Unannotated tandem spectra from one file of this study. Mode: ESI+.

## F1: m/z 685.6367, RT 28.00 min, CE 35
428.250 22
455.753 20
519.782 16
567.996 100
568.331 98
568.664 56
568.998 22
587.003 29
587.337 30
587.671 18
599.331 17
611.310 15
635.858 17
636.109 17

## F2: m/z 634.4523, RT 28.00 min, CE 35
291.219 21
291.240 41
309.200 8
335.243 18
335.269 32
491.259 32
491.305 49
492.308 7
529.344 9
529.396 14
573.367 11
573.425 16
618.393 68
618.458 100

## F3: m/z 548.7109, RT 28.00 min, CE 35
426.249 14
426.499 15
426.750 10
428.250 11
455.753 19
456.255 9
469.933 12
491.272 20
491.773 11
508.288 7
519.782 24
520.284 15
531.380 100
532.382 13

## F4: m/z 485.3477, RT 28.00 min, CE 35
165.091 7
209.117 4
271.154 4
291.232 20
315.180 8
335.258 6
359.207 100
360.210 12
441.321 8
462.860 8

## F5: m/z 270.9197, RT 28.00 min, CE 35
89.060 25
121.065 37
133.086 22
165.091 90
188.918 13
209.117 36
229.893 100
230.890 46
247.904 90
248.878 20
248.900 42
253.195 29
265.914 16
270.919 25

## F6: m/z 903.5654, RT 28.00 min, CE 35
551.304 1
639.355 1
817.455 4
903.565 100

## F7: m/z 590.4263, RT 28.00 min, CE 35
235.138 6
291.219 18
291.240 35
335.243 8
335.269 14
447.236 28
447.276 45
448.279 7
485.323 6
485.367 9
529.345 6
529.396 10
574.371 68
574.428 100

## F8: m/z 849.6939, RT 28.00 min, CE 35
274.092 41
567.996 30
568.330 33
703.895 47
704.397 38
736.407 49
736.657 98
736.907 100
737.157 67
737.409 33
776.920 19
777.170 36
777.420 45
777.671 33

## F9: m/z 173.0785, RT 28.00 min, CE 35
114.056 14
130.934 15
130.968 49
131.087 13
131.931 100
132.082 18
132.904 45
132.931 32
132.957 56
145.103 13
148.979 41
149.942 20
150.967 12
154.125 15

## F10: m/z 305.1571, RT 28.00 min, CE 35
182.117 5
222.861 34
240.871 22
261.131 6
263.887 100
264.886 16
264.921 7
265.023 8
281.902 57
282.011 5
282.896 13
282.932 4
287.127 38
305.157 19

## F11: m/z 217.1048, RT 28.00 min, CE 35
171.993 15
174.128 6
176.001 22
176.901 52
176.953 21
176.972 98
190.003 100
193.906 51
193.998 20
194.011 9
194.911 19
194.982 8
199.988 15
208.014 92

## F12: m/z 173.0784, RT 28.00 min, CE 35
68.050 16
96.045 34
114.055 72
115.039 14
130.933 21
131.085 11
131.930 42
132.081 20
132.903 100
132.929 54
145.101 16
147.033 11
154.123 34
155.081 14

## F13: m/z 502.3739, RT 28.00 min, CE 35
299.070 4
359.190 6
359.218 11
485.321 100
486.325 8
486.370 28

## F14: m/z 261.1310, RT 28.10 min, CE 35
188.118 5
216.113 24
217.105 6
217.117 9
219.898 5
237.908 100
237.935 11
238.911 5
238.946 22
243.101 17
249.958 8
255.882 5
255.919 58
256.956 12

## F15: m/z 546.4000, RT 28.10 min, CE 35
178.230 7
291.219 5
291.240 9
335.243 10
335.269 17
403.213 25
403.247 42
404.250 7
441.302 5
485.365 5
530.347 66
530.399 100

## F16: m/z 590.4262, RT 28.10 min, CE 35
291.219 5
291.240 10
335.267 3
447.236 6
447.276 11
573.367 100
574.370 18
574.428 26

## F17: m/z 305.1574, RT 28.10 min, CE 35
258.878 13
258.896 11
263.856 28
263.876 42
263.900 14
276.887 91
276.907 87
280.858 17
280.878 15
281.863 77
281.886 100
281.909 19
287.118 15
287.138 12

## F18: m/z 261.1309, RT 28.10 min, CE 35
109.076 9
188.118 15
216.113 76
217.105 18
217.117 21
219.898 68
220.935 8
232.108 14
237.908 87
237.935 14
238.945 27
242.104 15
243.101 100
243.116 34

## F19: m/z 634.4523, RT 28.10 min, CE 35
291.219 4
291.240 6
335.268 5
491.259 3
491.305 7
617.390 71
617.454 100
618.394 8
618.458 17

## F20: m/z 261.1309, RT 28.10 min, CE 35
188.118 9
216.113 47
217.104 17
217.117 13
232.108 8
237.908 46
237.935 17
238.945 22
242.104 13
243.101 100
243.116 27
244.119 7
255.919 28
256.956 11

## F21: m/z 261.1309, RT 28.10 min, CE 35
155.070 5
216.113 7
217.105 6
219.898 90
220.935 7
233.106 7
234.014 5
237.908 100
237.936 8
238.911 4
238.946 21
243.101 12
255.919 9

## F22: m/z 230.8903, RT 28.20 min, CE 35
117.088 8
189.026 9
190.000 8
190.939 10
190.950 12
202.889 17
202.901 18
207.026 11
207.038 17
207.942 8
207.999 91
208.012 100
208.949 16
208.961 15

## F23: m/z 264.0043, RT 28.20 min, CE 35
130.053 28
217.992 76
218.005 80
218.987 13
223.902 11
236.001 100
236.028 7
236.997 12
241.912 13
241.928 9
247.100 8
247.116 9
248.083 17
248.100 17

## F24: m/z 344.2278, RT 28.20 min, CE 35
178.229 4
327.186 100
327.232 8
328.190 13
328.215 22

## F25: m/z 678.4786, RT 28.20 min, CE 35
291.219 5
291.240 9
335.268 5
535.282 3
535.334 6
617.454 4
661.412 71
661.483 100
662.416 10
662.488 15

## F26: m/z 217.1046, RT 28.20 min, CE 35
84.081 7
158.962 5
174.102 9
175.144 5
176.972 100
188.118 6
193.999 30
194.982 33
198.113 9
199.108 8
199.988 8
200.092 4
200.128 5
208.014 21

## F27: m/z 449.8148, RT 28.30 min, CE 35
178.229 5
274.144 17
337.163 4
386.738 4
393.086 5
408.787 15
421.785 6
426.140 4
426.798 100
427.145 4
427.801 12
444.809 6
445.156 12
449.814 22

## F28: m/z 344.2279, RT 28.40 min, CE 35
302.807 7
302.828 6
302.840 6
320.816 10
320.840 13
327.186 100
327.231 9
328.190 11
328.215 20
338.826 4
338.852 7

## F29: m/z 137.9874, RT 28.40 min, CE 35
96.936 100

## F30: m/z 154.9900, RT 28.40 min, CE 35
131.977 100
132.985 3
149.989 8

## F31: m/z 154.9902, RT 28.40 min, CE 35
113.903 100

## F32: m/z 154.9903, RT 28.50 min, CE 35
113.955 100

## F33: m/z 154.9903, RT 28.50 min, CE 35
113.864 100

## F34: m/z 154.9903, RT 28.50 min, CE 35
113.931 100

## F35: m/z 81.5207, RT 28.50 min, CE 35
56.965 19
61.007 7
70.013 43
79.018 100

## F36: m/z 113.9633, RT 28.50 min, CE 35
72.938 42
86.073 5
90.949 6
113.966 100

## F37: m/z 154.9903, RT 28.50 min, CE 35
113.923 100

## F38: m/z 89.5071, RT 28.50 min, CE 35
72.938 4
78.000 6
87.006 100

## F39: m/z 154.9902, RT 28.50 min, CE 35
113.917 100

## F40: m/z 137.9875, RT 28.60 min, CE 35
96.924 100

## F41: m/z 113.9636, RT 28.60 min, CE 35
72.938 60
86.072 8
90.949 9
113.961 100

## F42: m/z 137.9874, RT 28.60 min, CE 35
96.943 100

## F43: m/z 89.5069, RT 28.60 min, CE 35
72.937 4
87.006 100

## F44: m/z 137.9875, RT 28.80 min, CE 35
96.863 100

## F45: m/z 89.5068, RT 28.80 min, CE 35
72.081 7
72.937 8
77.999 4
87.004 100

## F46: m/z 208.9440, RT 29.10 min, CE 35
146.982 15
167.918 8
181.097 30
184.969 31
185.928 10
185.961 11
186.966 11
191.070 7
191.107 10
191.143 6
203.939 24
203.972 28
204.979 7
208.944 100

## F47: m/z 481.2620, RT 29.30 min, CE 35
423.142 62
423.178 100

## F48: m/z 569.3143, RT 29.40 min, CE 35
511.076 25
511.108 26
550.786 67
551.804 100

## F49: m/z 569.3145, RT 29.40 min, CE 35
511.187 77
511.236 100

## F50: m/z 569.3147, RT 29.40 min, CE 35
511.188 72
511.236 100

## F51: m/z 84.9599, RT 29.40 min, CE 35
84.960 100

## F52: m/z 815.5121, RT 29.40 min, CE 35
551.302 1
729.401 3
815.511 100

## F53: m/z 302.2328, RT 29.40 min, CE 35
243.159 100
244.162 9
257.983 4
260.889 8
267.175 3
278.901 4
285.185 6

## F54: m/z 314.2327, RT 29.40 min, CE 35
135.113 4
153.131 8
255.150 100
256.154 10
256.171 9
257.239 4
271.844 3
295.214 3
296.855 3
296.875 4
297.211 5
297.232 5

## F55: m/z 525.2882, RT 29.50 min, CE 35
467.165 58
467.207 100

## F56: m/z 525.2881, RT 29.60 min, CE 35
467.073 37
467.082 29
506.727 100

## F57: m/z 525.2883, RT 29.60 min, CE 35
467.123 97
467.149 100
478.964 83

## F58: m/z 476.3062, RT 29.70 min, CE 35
459.151 100
460.150 14

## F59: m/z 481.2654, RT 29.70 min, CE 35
401.805 1
419.814 1
423.163 3
463.818 3
481.262 100

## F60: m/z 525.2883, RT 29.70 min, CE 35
467.171 95
467.182 100
506.991 56
